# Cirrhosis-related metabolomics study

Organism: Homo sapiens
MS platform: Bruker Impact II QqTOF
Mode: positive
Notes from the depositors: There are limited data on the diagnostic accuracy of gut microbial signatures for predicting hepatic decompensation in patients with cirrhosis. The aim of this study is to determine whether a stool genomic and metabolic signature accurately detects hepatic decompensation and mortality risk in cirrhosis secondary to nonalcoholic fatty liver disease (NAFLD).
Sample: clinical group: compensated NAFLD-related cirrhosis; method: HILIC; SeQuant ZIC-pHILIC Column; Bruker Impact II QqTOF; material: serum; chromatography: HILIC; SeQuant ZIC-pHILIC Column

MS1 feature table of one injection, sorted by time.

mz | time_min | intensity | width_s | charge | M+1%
369.081 | 17.13 | 2.1e3 | 12 | - | -
180.080 | 17.13 | 1.1e3 | 15 | - | -
451.082 | 17.13 | 1.0e3 | 12 | - | -
138.058 | 17.13 | 6.8e2 | 15 | - | -
650.991 | 17.18 | 2.4e3 | 24 | - | -
732.995 | 17.18 | 2.2e3 | 15 | - | -
404.979 | 17.18 | 1.5e3 | 30 | - | -
698.995 | 17.18 | 1.4e3 | 12 | - | -
781.001 | 17.18 | 1.4e3 | 15 | - | -
740.004 | 17.18 | 1.4e3 | 15 | - | -
533.088 | 17.18 | 1.4e3 | 12 | - | -
897.003 | 17.18 | 1.2e3 | 59 | - | -
240.974 | 17.18 | 9.5e2 | 33 | - | -
344.991 | 17.18 | 6.0e2 | 12 | - | -
711.108 | 17.23 | 1.4e3 | 15 | - | -
654.064 | 17.23 | 1.1e3 | 18 | - | -
613.064 | 17.23 | 9.3e2 | 15 | - | -
945.014 | 17.23 | 8.5e2 | 30 | - | -
793.112 | 17.23 | 7.6e2 | 12 | - | -
770.062 | 17.23 | 7.3e2 | 12 | - | -
979.003 | 17.23 | 7.2e2 | 56 | - | -
777.067 | 17.28 | 9.6e2 | 21 | - | -
695.066 | 17.28 | 8.7e2 | 18 | - | -
904.015 | 17.28 | 8.1e2 | 21 | - | -
859.073 | 17.28 | 6.9e2 | 18 | - | -
900.074 | 17.28 | 6.0e2 | 12 | - | -
624.507 | 17.28 | 4.8e2 | 18 | - | -
736.066 | 17.33 | 1.0e3 | 27 | - | -
789.017 | 17.33 | 8.8e2 | 42 | - | -
970.361 | 17.33 | 7.7e2 | 42 | - | -
128.958 | 17.33 | 4.2e2 | 24 | - | -
837.023 | 17.38 | 1.9e3 | 45 | - | -
714.020 | 17.38 | 1.5e3 | 45 | - | -
747.513 | 17.38 | 1.4e3 | 51 | - | -
811.358 | 17.38 | 7.7e2 | 33 | - | -
888.357 | 17.38 | 6.9e2 | 39 | 3 | 95
591.009 | 17.38 | 6.7e2 | 27 | - | -
337.998 | 17.38 | 5.2e2 | 24 | - | -
173.988 | 17.38 | 4.9e2 | 42 | - | -
186.983 | 17.43 | 2.1e3 | 30 | - | -
893.029 | 17.43 | 1.6e3 | 36 | - | -
205.012 | 17.43 | 1.4e3 | 39 | - | -
952.524 | 17.43 | 1.1e3 | 48 | - | -
838.693 | 17.43 | 8.8e2 | 42 | - | -
796.520 | 17.43 | 7.9e2 | 24 | - | -
913.018 | 17.43 | 7.1e2 | 39 | - | -
878.531 | 17.43 | 6.4e2 | 24 | - | -
639.524 | 17.43 | 6.1e2 | 33 | - | -
590.011 | 17.48 | 2.2e3 | 45 | 2 | 41
975.031 | 17.48 | 1.7e3 | 33 | 3 | 90
993.526 | 17.48 | 1.1e3 | 38 | 2 | 139
898.369 | 17.48 | 1.0e3 | 36 | - | -
788.364 | 17.48 | 6.9e2 | 24 | - | -
943.357 | 17.48 | 6.9e2 | 39 | - | -
837.526 | 17.48 | 6.6e2 | 42 | - | -
915.689 | 17.48 | 6.6e2 | 39 | - | -
597.200 | 17.48 | 6.4e2 | 27 | - | -
755.525 | 17.48 | 6.4e2 | 24 | - | -
970.693 | 17.48 | 6.1e2 | 33 | - | -
861.025 | 17.48 | 5.7e2 | 21 | - | -
1001.531 | 17.48 | 5.5e2 | 38 | - | -
611.034 | 17.48 | 4.6e2 | 27 | - | -
842.932 | 17.48 | 4.3e2 | 18 | - | -
986.533 | 17.48 | 3.6e2 | 30 | - | -
419.999 | 17.53 | 2.2e3 | 54 | - | -
898.034 | 17.53 | 1.7e3 | 33 | - | -
980.030 | 17.53 | 1.5e3 | 18 | - | -
870.701 | 17.53 | 1.4e3 | 30 | 3 | 83
948.039 | 17.53 | 1.3e3 | 36 | - | -
920.696 | 17.53 | 1.3e3 | 39 | - | -
980.373 | 17.53 | 1.2e3 | 30 | - | -
893.364 | 17.53 | 1.2e3 | 39 | - | -
749.008 | 17.53 | 1.2e3 | 48 | - | -
925.701 | 17.53 | 1.1e3 | 27 | - | -
1003.040 | 17.53 | 1.0e3 | 33 | - | -
816.027 | 17.53 | 9.9e2 | 33 | - | -
707.006 | 17.53 | 7.0e2 | 45 | - | -
433.167 | 17.53 | 6.5e2 | 24 | - | -
790.003 | 17.53 | 6.4e2 | 38 | - | -
952.370 | 17.58 | 2.3e3 | 24 | 1 | 25
870.367 | 17.58 | 2.3e3 | 33 | - | -
897.700 | 17.58 | 2.2e3 | 27 | 1 | 34
925.371 | 17.58 | 2.0e3 | 27 | - | -
556.018 | 17.58 | 2.0e3 | 36 | - | -
979.705 | 17.58 | 1.9e3 | 30 | - | -
947.695 | 17.58 | 1.8e3 | 36 | 1 | 27
843.367 | 17.58 | 1.7e3 | 33 | - | -
815.699 | 17.58 | 1.5e3 | 27 | - | -
749.014 | 17.58 | 1.3e3 | 29 | - | -
1002.703 | 17.58 | 1.3e3 | 36 | - | -
165.019 | 17.58 | 1.1e3 | 45 | - | -
283.021 | 17.58 | 1.0e3 | 33 | - | -
632.016 | 17.58 | 7.9e2 | 42 | - | -
515.183 | 17.58 | 7.4e2 | 30 | - | -
625.996 | 17.58 | 7.3e2 | 36 | - | -
515.316 | 17.58 | 5.4e2 | 27 | - | -
952.706 | 17.63 | 1.6e3 | 30 | 3 | 104
865.693 | 17.63 | 1.6e3 | 36 | 3 | 79
960.022 | 17.63 | 1.4e3 | 27 | - | -
838.356 | 17.63 | 1.2e3 | 39 | - | -
